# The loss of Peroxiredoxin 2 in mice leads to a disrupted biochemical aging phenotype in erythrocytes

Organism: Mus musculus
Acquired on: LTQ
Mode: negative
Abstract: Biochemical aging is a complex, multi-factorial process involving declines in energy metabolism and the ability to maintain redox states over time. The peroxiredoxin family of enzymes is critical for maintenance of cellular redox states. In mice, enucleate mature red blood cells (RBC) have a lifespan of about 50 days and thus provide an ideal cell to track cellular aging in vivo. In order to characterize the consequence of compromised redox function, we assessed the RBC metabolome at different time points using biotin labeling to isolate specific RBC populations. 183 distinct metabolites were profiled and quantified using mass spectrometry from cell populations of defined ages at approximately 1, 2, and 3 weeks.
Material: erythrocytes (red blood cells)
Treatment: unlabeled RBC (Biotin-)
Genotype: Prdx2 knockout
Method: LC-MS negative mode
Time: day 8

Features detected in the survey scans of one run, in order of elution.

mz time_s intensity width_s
328.5 3 1.7e3 2
251.0 12 1.6e3 5
300.7 13 1.4e3 4
316.6 15 1.6e3 6
330.7 16 1.4e3 8
228.4 16 2.4e3 6
244.9 19 1.8e3 11
202.2 20 1.3e3 17
156.3 22 2.4e3 17
222.2 22 1.5e3 2
316.8 22 1.5e3 7
300.9 23 2.2e3 12
295.0 23 1.4e3 9
274.1 24 1.4e3 2
195.0 27 5.0e3 12
120.2 27 2.5e3 19
117.1 27 1.1e4 12
223.2 27 1.3e3 3
222.4 30 1.7e3 8
286.9 32 3.4e3 5
342.8 32 4.3e3 2
182.3 32 2.9e3 12
194.0 32 1.4e3 3
796.5 32 4.4e3 3
805.2 32 3.4e3 3
572.9 32 1.5e3 2
169.1 33 6.0e3 5
604.8 33 2.1e3 3
805.9 33 2.0e3 2
804.9 33 1.4e3 3
365.0 33 8.3e3 3
380.0 33 3.3e3 3
154.1 33 3.0e3 4
450.8 34 1.4e4 3
309.0 34 4.5e3 3
456.7 34 4.5e3 2
324.9 34 1.6e3 5
173.1 34 1.2e4 3
522.1 34 4.6e3 5
422.1 34 4.1e3 3
